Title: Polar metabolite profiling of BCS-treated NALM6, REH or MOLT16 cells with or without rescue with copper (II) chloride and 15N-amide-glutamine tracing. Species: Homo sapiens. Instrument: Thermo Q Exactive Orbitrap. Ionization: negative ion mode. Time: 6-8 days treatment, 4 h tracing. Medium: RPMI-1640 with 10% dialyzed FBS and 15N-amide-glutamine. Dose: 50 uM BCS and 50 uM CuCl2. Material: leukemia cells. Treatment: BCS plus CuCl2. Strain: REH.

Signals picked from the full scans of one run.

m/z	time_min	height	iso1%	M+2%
135.032	6.51	1.4e6	-	-
625.950	6.51	1.3e6	-	-
395.175	6.51	1.1e6	-	-
153.994	6.51	1.0e6	-	-
759.970	6.51	9.4e5	-	-
229.978	6.51	8.7e5	-	-
88.004	6.51	6.1e5	-	-
137.037	6.51	5.0e5	-	-
492.934	6.51	4.8e5	-	-
98.025	6.51	4.5e5	-	-
74.025	6.51	4.3e5	-	-
157.125	6.51	4.3e5	-	-
136.042	6.51	3.7e5	-	-
337.013	6.51	3.3e5	-	-
283.265	6.51	3.3e5	-	-
188.985	6.51	3.2e5	-	-
307.130	6.51	3.1e5	-	-
196.042	6.51	2.7e5	-	-
243.991	6.51	2.7e5	-	-
366.971	6.51	2.4e5	-	-
199.992	6.51	2.4e5	-	-
366.987	6.51	2.2e5	-	-
413.086	6.51	2.2e5	-	-
349.015	6.51	2.2e5	-	-
586.994	6.53	2.1e6	25	-
394.762	6.53	1.4e6	-	-
594.980	6.53	1.3e6	-	-
398.968	6.53	1.0e6	-	-
395.941	6.53	9.1e5	-	-
416.948	6.53	8.8e5	-	-
390.038	6.53	8.4e5	-	-
394.916	6.53	6.4e5	-	-
270.043	6.53	5.9e5	-	-
382.967	6.53	4.9e5	-	-
277.996	6.53	4.7e5	-	-
426.955	6.53	3.8e5	-	-
379.979	6.53	3.2e5	-	-
593.982	6.53	3.2e5	-	-
288.918	6.53	2.2e5	-	-
271.035	6.53	1.9e5	-	-
394.987	6.53	2.3e6	26	-
106.997	6.53	1.1e6	-	-
234.035	6.53	9.4e5	-	-
321.985	6.53	6.2e5	-	-
258.094	6.53	6.1e5	-	-
121.031	6.53	5.6e5	-	-
174.014	6.53	5.6e5	-	-
383.047	6.53	5.3e5	-	-
395.016	6.53	4.9e5	-	-
394.908	6.53	4.3e5	-	-
319.003	6.53	3.7e5	-	-
130.016	6.53	3.6e5	-	-
257.936	6.53	3.6e5	-	-
168.014	6.53	3.5e5	-	-
138.972	6.53	3.1e5	-	-
150.003	6.53	3.0e5	-	-
88.988	6.53	2.7e5	-	-
378.970	6.55	2.4e5	-	-
83.025	6.58	1.8e6	-	-
109.042	6.58	1.5e6	-	-
91.030	6.58	1.1e6	-	-
124.053	6.58	6.5e5	-	-
120.058	6.58	4.9e5	-	-
139.007	6.58	3.0e5	-	-
157.053	6.60	3.4e5	-	-
139.987	6.60	3.1e5	-	-
226.997	6.60	2.7e5	-	-
205.975	6.60	2.4e5	-	-
167.990	6.60	2.4e5	-	-
246.986	6.60	2.2e5	-	-
245.972	6.63	2.3e6	-	-
277.944	6.63	2.2e6	-	-
586.993	6.63	1.8e6	-	-
245.016	6.63	1.5e6	-	-
398.956	6.63	1.2e6	-	-
121.001	6.63	1.1e6	-	-
625.950	6.63	9.0e5	-	-
289.038	6.63	8.3e5	-	-
132.058	6.63	8.1e5	-	-
204.980	6.63	7.1e5	-	-
257.964	6.63	7.1e5	-	-
258.094	6.63	6.2e5	-	-
274.001	6.63	5.9e5	-	-
257.872	6.63	5.9e5	-	-
87.997	6.63	4.9e5	-	-
229.978	6.63	4.7e5	-	-
258.004	6.63	3.8e5	-	-
137.106	6.63	3.5e5	-	-
118.043	6.63	3.5e5	-	-
142.016	6.63	3.4e5	-	-
161.037	6.63	3.0e5	-	-
198.003	6.63	2.9e5	-	-
225.998	6.63	2.8e5	-	-
121.054	6.63	2.1e5	-	-
382.983	6.63	2.1e5	-	-
260.970	6.63	2.0e5	-	-
306.843	6.63	1.9e5	-	-
96.960	6.68	4.6e5	-	-
129.032	6.68	3.4e5	-	-
257.876	6.68	3.2e5	-	-
207.052	6.68	2.9e5	-	-
86.025	6.68	2.5e5	-	-
369.002	6.68	2.2e5	-	-
257.960	6.68	2.1e5	-	-
353.975	6.68	1.9e5	-	-
394.931	6.70	1.4e6	-	-
277.944	6.70	1.4e6	-	-
409.044	6.70	1.3e6	-	-
625.950	6.70	1.2e6	-	-
416.948	6.70	9.7e5	-	-
594.980	6.70	9.5e5	-	-
395.169	6.70	8.4e5	-	-
587.996	6.70	5.0e5	-	-
289.038	6.70	2.5e5	-	-
381.990	6.70	2.3e5	-	-
106.997	6.70	5.5e5	-	-
75.009	6.70	5.5e5	-	-
395.023	6.70	4.7e5	-	-
273.006	6.70	3.3e5	-	-
126.021	6.70	3.1e5	-	-
113.001	6.70	2.6e5	-	-
172.027	6.70	2.6e5	-	-
152.037	6.70	2.5e5	-	-
261.974	6.70	2.4e5	-	-
246.006	6.70	2.1e5	-	-
391.034	6.73	2.0e6	-	-
245.016	6.73	1.9e6	-	-
395.176	6.73	1.6e6	-	-
398.968	6.73	1.2e6	-	-
154.964	6.73	1.2e6	-	-
152.986	6.73	7.9e5	-	-
395.995	6.73	7.5e5	-	-
394.916	6.73	6.6e5	-	-
108.005	6.73	5.0e5	-	-
390.038	6.73	4.4e5	-	-
105.020	6.73	4.1e5	-	-
294.994	6.73	3.9e5	-	-
396.174	6.73	2.3e5	-	-
100.041	6.73	2.2e5	-	-
244.008	6.73	2.1e5	-	-
378.970	6.73	2.1e5	-	-
593.982	6.73	2.0e5	-	-
243.991	6.75	2.1e5	-	-
234.970	6.75	1.9e5	-	-
586.994	6.77	2.1e6	-	-
395.000	6.77	1.7e6	-	-
394.760	6.77	9.8e5	-	-
321.985	6.77	7.9e5	-	-
382.967	6.77	7.1e5	-	-
277.996	6.77	4.0e5	-	-
584.977	6.77	3.5e5	-	-
246.024	6.77	3.0e5	-	-
316.040	6.77	1.9e5	-	-
258.089	6.77	4.5e5	-	-
283.265	6.77	2.3e5	-	-
277.944	6.79	1.0e6	-	-
245.972	6.79	7.6e5	-	-
306.967	6.79	5.1e5	-	-
257.964	6.79	3.8e5	-	-
272.003	6.80	1.6e6	15	22
139.991	6.80	1.4e6	-	-
153.994	6.80	1.1e6	-	-
157.125	6.80	4.6e5	-	-
117.021	6.80	4.3e5	-	-
123.011	6.80	3.7e5	-	-
110.026	6.80	3.1e5	-	-
144.003	6.80	2.9e5	-	-
123.058	6.80	2.6e5	-	-
319.003	6.80	2.4e5	-	-
352.982	6.80	2.2e5	-	-
87.885	6.82	2.0e6	-	-
812.921	6.82	1.8e6	30	-
794.936	6.82	1.1e6	-	-
394.754	6.82	1.0e6	-	-
760.967	6.82	8.8e5	-	-
255.234	6.82	7.8e5	-	-
365.994	6.82	4.7e5	-	-
291.975	6.82	3.7e5	-	-
306.842	6.82	2.0e5	-	-
595.983	6.82	1.9e5	-	-
394.988	6.85	8.3e5	-	-
92.026	6.85	3.3e5	-	-
106.042	6.87	2.1e6	-	-
272.003	6.87	1.6e6	-	-
147.032	6.90	1.9e6	5	-
177.042	6.90	1.3e6	-	-
190.037	6.90	8.2e5	-	-
87.009	6.90	7.7e5	-	-
101.025	6.90	6.4e5	-	-
85.030	6.90	5.9e5	-	-
94.981	6.90	4.9e5	-	-
178.993	6.90	4.3e5	-	-
102.020	6.90	3.9e5	-	-
98.025	6.90	3.1e5	-	-
74.025	6.90	3.0e5	-	-
96.960	6.90	2.8e5	-	-
86.025	6.90	2.6e5	-	-
83.014	6.90	2.5e5	-	-
138.972	6.90	2.2e5	-	-
115.005	6.90	2.0e5	-	-
